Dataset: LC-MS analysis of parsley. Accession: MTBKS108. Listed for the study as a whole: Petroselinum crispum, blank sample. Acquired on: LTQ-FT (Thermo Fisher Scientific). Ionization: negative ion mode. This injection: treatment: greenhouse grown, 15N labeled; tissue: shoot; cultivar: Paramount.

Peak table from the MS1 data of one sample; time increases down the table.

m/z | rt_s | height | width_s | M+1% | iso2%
607.1724 | 839 | 4.2e4 | 17 | 32 | -
1123.3397 | 839 | 4.0e4 | 7 | - | -
736.6924 | 839 | 3.1e4 | 10 | - | -
690.6526 | 839 | 3.1e4 | 16 | - | -
985.2864 | 839 | 2.4e4 | 12 | - | -
903.3170 | 839 | 2.0e4 | 7 | - | -
547.1518 | 839 | 2.0e4 | 10 | - | -
442.0218 | 839 | 1.9e4 | 12 | - | -
957.2554 | 840 | 5.4e4 | 7 | 34 | -
739.2140 | 840 | 5.1e4 | 10 | 25 | -
581.6145 | 840 | 4.9e4 | 22 | - | -
737.2343 | 840 | 4.6e4 | 12 | - | -
526.2229 | 840 | 4.5e4 | 14 | - | -
650.0383 | 840 | 4.3e4 | 22 | - | -
1225.3712 | 840 | 4.3e4 | 10 | - | -
649.1826 | 840 | 4.2e4 | 10 | - | -
473.1511 | 840 | 4.0e4 | 7 | - | -
1021.1423 | 840 | 3.8e4 | 7 | 39 | -
613.9248 | 840 | 3.7e4 | 14 | - | -
635.2033 | 840 | 3.6e4 | 7 | - | -
480.4644 | 840 | 3.4e4 | 7 | - | -
1047.2876 | 840 | 3.2e4 | 7 | 32 | -
690.6649 | 840 | 3.2e4 | 22 | - | -
552.5354 | 840 | 3.1e4 | 22 | - | -
527.0729 | 840 | 2.9e4 | 7 | - | -
351.0411 | 840 | 2.9e4 | 7 | - | -
871.2546 | 840 | 2.9e4 | 7 | - | -
1249.3706 | 840 | 2.6e4 | 5 | - | -
813.2353 | 840 | 2.3e4 | 10 | - | -
409.2865 | 840 | 2.1e4 | 12 | - | -
941.2600 | 840 | 2.1e4 | 7 | - | -
846.1146 | 840 | 1.9e4 | 5 | - | -
443.1041 | 840 | 1.8e4 | 7 | - | -
381.0598 | 840 | 1.7e4 | 10 | - | -
603.1411 | 842 | 8.2e4 | 10 | - | -
485.0997 | 842 | 7.8e4 | 12 | 11 | -
915.2659 | 842 | 7.3e4 | 7 | - | -
617.1191 | 842 | 6.9e4 | 10 | 35 | -
617.1274 | 842 | 6.2e4 | 10 | 22 | -
647.1520 | 842 | 5.9e4 | 10 | 26 | 29
497.1146 | 842 | 5.9e4 | 10 | - | -
953.2437 | 842 | 4.8e4 | 6 | 40 | -
513.1096 | 842 | 4.8e4 | 7 | - | -
263.0671 | 842 | 4.8e4 | 10 | - | -
675.1621 | 842 | 4.8e4 | 7 | 23 | -
650.0234 | 842 | 4.1e4 | 6 | - | -
526.2109 | 842 | 4.1e4 | 16 | - | -
981.2548 | 842 | 3.7e4 | 7 | 44 | -
929.2454 | 842 | 3.7e4 | 10 | - | -
613.9115 | 842 | 3.4e4 | 6 | - | -
427.1091 | 842 | 3.4e4 | 10 | - | -
751.1607 | 842 | 3.0e4 | 8 | - | -
439.0988 | 842 | 2.9e4 | 10 | - | -
575.1310 | 842 | 2.3e4 | 8 | - | -
765.1927 | 842 | 2.0e4 | 10 | - | -
767.2463 | 842 | 2.0e4 | 10 | - | -
601.1517 | 842 | 1.9e4 | 7 | - | -
1033.3061 | 842 | 1.9e4 | 7 | - | -
309.0466 | 842 | 1.8e4 | 12 | - | -
561.1669 | 842 | 1.6e4 | 7 | - | -
631.1567 | 842 | 1.6e4 | 11 | - | -
619.1418 | 844 | 7.4e4 | 8 | 23 | -
471.1355 | 844 | 6.3e4 | 10 | - | -
526.2310 | 844 | 3.3e4 | 17 | - | -
650.0474 | 844 | 3.1e4 | 27 | - | -
581.6235 | 844 | 3.0e4 | 12 | - | -
308.0707 | 844 | 2.8e4 | 10 | - | -
633.1873 | 844 | 2.6e4 | 10 | - | -
737.1829 | 844 | 2.4e4 | 7 | - | -
480.4719 | 844 | 2.3e4 | 15 | - | -
1105.0511 | 844 | 2.3e4 | 11 | - | -
133.0141 | 844 | 2.0e4 | 10 | - | -
573.1411 | 844 | 1.8e4 | 8 | - | -
616.1301 | 844 | 1.7e4 | 14 | - | -
605.1759 | 844 | 1.7e4 | 8 | - | -
397.0626 | 844 | 1.7e4 | 8 | - | -
651.1830 | 846 | 3.1e4 | 13 | - | -
517.1407 | 849 | 5.9e4 | 11 | 16 | -
637.2191 | 849 | 2.1e4 | 13 | - | -
203.0192 | 851 | 2.3e4 | 9 | - | -
645.1878 | 853 | 1.9e4 | 28 | 27 | -
379.0516 | 858 | 2.3e4 | 19 | 20 | -
445.0024 | 870 | 9.3e4 | 24 | 14 | 10
407.0467 | 870 | 7.2e4 | 19 | 12 | -
787.1165 | 870 | 6.9e4 | 24 | 27 | 5
649.0289 | 870 | 3.6e4 | 17 | - | -
707.1876 | 870 | 2.4e4 | 36 | 31 | 6
1129.2316 | 872 | 1.8e4 | 24 | 38 | -
374.9971 | 875 | 2.7e4 | 34 | 11 | 7
887.2500 | 877 | 3.6e4 | 37 | - | -
717.1122 | 880 | 1.6e4 | 39 | 26 | 8
203.0200 | 887 | 3.4e4 | 15 | - | -
647.2034 | 892 | 2.8e4 | 42 | 23 | 6
445.1197 | 894 | 2.9e4 | 27 | 17 | -
685.1825 | 900 | 2.8e4 | 50 | 30 | 9
533.1722 | 900 | 1.7e4 | 35 | 23 | -
515.1252 | 902 | 2.6e4 | 25 | 20 | -
387.1143 | 906 | 1.7e4 | 54 | - | -
781.1891 | 912 | 1.6e4 | 76 | - | -
1105.2321 | 917 | 1.8e4 | 47 | - | -
